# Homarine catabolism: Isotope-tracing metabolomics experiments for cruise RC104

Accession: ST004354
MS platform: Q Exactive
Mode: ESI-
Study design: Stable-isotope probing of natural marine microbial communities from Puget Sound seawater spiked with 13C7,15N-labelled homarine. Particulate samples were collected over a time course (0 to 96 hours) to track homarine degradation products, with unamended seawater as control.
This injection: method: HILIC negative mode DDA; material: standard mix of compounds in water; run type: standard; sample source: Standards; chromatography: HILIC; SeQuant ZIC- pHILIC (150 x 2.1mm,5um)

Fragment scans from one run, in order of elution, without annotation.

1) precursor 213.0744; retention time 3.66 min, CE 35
63.9612, 10
64.9691, 22
92.0494, 3
93.0527, 3
136.0428, 3
141.0006, 3
142.0042, 5
147.0999, 7
149.1156, 12
213.0781, 100

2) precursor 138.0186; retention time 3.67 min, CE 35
51.7265, 4
51.7723, 3
54.4327, 3
60.1989, 4
65.3945, 3
74.3302, 4
78.7131, 3
108.0206, 35
117.8002, 3
138.0187, 100

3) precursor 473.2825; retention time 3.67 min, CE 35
57.0809, 1
74.0252, 1
89.9786, 1
110.0722, 1
110.9905, 1
113.0274, 1
199.0029, 1
205.1593, 8
457.2524, 6
473.2829, 100

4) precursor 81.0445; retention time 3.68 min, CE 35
64.0181, 5
65.0133, 20
81.0446, 100

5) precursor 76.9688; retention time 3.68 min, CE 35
59.9661, 3
59.9841, 1
76.9689, 100

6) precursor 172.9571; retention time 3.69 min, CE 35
76.9689, 2
90.9702, 2
91.0288, 1
94.9794, 3
127.1119, 3
132.0557, 2
154.9466, 100
172.9572, 30

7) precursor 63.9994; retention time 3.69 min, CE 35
54.8528, 2
63.9995, 100

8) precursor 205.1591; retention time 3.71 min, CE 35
56.9946, 3
59.9841, 1
166.0536, 4
189.1276, 1
205.1593, 100

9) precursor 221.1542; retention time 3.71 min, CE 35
71.0491, 1
74.0948, 1
80.9359, 1
116.9120, 1
127.0757, 1
151.0756, 1
164.0828, 1
205.2209, 1
207.1386, 1
221.1545, 100

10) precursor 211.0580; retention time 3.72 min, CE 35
61.9872, 12
63.9613, 52
64.9691, 100
92.0494, 28
134.0272, 4
136.0429, 23
141.0007, 44
146.0966, 40
148.1123, 66
156.0117, 20

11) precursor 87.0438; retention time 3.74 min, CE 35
53.0674, 2
70.9092, 2
74.0275, 3
74.0318, 2
87.0440, 100

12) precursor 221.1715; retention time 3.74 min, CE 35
56.8893, 39
56.9946, 44
71.0490, 51
75.9836, 39
121.0287, 58
127.0754, 45
164.0838, 100
183.9648, 38
205.1223, 41
207.1387, 93

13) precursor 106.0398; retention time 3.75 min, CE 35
59.9953, 1
64.0181, 11
65.0133, 16
79.0290, 1
106.0399, 100

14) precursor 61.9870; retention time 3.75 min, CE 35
60.9920, 1
61.9872, 100
61.9952, 41

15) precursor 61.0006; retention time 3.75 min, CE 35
60.9919, 100

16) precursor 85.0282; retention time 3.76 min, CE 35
63.0314, 5
68.9552, 6
85.0283, 100

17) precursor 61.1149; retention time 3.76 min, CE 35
60.9919, 100

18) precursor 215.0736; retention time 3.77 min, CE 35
65.9570, 11
66.9649, 22
93.0528, 5
142.9964, 3
143.9999, 4
144.0079, 3
147.0999, 9
149.1156, 14
173.9929, 5
215.0738, 100

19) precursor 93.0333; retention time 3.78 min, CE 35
65.0133, 2
65.0384, 2
65.9973, 1
73.0103, 2
74.9896, 1
93.0334, 100

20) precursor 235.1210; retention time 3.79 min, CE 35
177.0915, 30
190.0995, 2
207.1386, 3
216.1029, 1
217.0868, 4
217.1104, 4
218.0947, 13
220.0976, 4
220.1464, 2
235.1214, 100

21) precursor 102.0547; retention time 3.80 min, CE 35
61.9872, 18
68.0528, 4
71.0085, 4
73.0283, 68
73.9984, 5
102.0550, 100

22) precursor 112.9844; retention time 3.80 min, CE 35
57.0426, 2
58.9712, 2
68.9946, 100
93.8564, 2
112.9846, 3

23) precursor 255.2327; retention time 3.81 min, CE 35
108.9953, 1
220.0901, 1
255.2329, 100

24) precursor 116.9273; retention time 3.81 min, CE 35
71.0490, 1
73.0283, 1
90.0088, 1
99.9247, 21
116.9275, 100

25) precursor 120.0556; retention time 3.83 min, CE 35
61.9871, 7
66.9622, 4
87.1148, 5
93.0335, 10
120.0557, 100

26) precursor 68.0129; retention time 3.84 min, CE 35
50.0024, 41
52.0161, 2
53.0462, 1
57.6182, 1
58.4530, 2
65.2514, 2
65.9973, 3
68.0130, 100

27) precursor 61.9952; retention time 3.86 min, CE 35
60.9919, 1
61.9872, 100
61.9952, 43

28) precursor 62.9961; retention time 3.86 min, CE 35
62.9962, 100

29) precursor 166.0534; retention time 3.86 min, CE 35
79.9562, 47
80.9640, 4
166.0536, 100

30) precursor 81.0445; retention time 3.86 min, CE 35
64.0181, 5
65.0134, 19
81.0447, 100

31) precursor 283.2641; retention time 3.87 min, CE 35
283.2643, 100

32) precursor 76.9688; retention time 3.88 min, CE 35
59.9661, 3
59.9841, 2
76.9688, 100

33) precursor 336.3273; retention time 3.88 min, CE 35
58.0286, 3
69.9728, 2
70.9188, 2
108.9953, 5
195.0710, 2
260.2226, 2
274.8820, 4
317.8910, 2
318.8886, 3
336.3274, 100

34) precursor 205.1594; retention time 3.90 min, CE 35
56.9946, 2
166.0535, 3
189.1278, 1
205.1593, 100

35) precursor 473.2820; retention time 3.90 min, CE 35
87.0544, 1
108.9954, 1
113.8759, 1
205.1595, 7
260.1339, 1
307.3787, 1
457.2514, 4
473.2830, 100

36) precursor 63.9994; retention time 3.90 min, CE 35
51.0163, 2
51.9378, 2
52.4866, 2
53.5392, 2
54.0604, 2
54.6808, 2
63.9995, 100

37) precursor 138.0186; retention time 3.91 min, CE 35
76.9097, 3
96.0556, 4
108.0206, 37
110.9712, 3
138.0187, 100

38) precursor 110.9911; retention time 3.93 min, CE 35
67.0289, 1
68.0130, 1
81.9520, 74
82.9598, 4
110.9912, 100

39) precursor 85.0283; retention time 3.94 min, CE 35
65.0143, 5
68.9551, 13
85.0283, 100

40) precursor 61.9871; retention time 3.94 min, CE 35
60.9919, 1
61.9872, 100
61.9952, 41

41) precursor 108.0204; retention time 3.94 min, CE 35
65.0133, 1
79.9562, 50
80.9640, 2
108.0205, 100

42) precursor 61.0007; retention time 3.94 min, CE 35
60.9919, 100

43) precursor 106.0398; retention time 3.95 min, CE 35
54.0586, 1
63.0709, 1
64.0181, 11
65.0133, 16
67.0920, 1
71.9369, 1
102.9746, 1
106.0399, 100

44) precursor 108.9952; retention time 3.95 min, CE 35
79.9561, 76
80.9639, 3
108.9953, 100

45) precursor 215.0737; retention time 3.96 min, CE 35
65.9570, 10
66.9649, 22
93.0527, 4
108.9953, 9
142.9962, 3
143.9999, 5
144.0079, 3
147.0999, 8
149.1156, 13
215.0737, 100

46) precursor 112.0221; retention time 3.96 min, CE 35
55.0223, 4
68.9945, 21
73.9292, 6
81.9520, 18
112.0223, 100

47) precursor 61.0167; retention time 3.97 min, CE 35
60.9919, 100

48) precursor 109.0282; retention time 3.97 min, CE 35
79.9562, 100
80.9640, 3
109.0284, 6

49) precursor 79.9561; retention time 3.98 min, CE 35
79.9562, 100

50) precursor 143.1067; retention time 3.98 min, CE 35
67.7792, 5
68.3741, 5
70.7570, 4
74.0236, 8
88.5718, 5
98.2645, 5
99.9244, 7
127.5751, 5
143.1068, 100

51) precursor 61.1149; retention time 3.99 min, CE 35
60.9920, 100

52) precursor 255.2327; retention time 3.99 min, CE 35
108.9953, 4
219.1696, 1
255.2329, 100

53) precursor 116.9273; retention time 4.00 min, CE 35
73.0283, 2
90.0085, 1
99.9246, 21
116.9274, 100

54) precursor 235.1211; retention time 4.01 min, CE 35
177.0915, 30
190.0992, 2
207.1389, 3
216.1030, 2
217.0863, 3
217.1105, 5
218.0946, 14
220.0977, 6
220.1466, 2
235.1214, 100

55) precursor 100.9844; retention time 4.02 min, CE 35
56.9946, 100
57.0333, 22
60.9919, 56
77.0774, 22
84.9499, 48

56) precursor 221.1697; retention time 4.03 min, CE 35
73.9341, 41
73.9363, 43
75.0034, 42
100.0076, 42
106.0779, 42
108.9953, 68
127.0753, 56
134.0364, 50
164.0833, 94
207.1386, 100

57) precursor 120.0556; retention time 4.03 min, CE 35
73.8956, 4
73.8981, 5
73.9785, 4
74.0382, 6
74.0496, 4
74.0854, 5
93.0337, 6
120.0557, 100

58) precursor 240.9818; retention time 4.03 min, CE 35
79.9562, 6
108.9954, 100
240.9823, 4

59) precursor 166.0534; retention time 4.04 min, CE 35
79.9561, 52
80.9639, 4
102.0550, 1
106.9796, 2
108.9953, 1
124.0063, 1
166.0535, 100

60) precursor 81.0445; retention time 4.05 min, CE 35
64.0181, 6
65.0133, 19
73.8872, 1
81.0446, 100
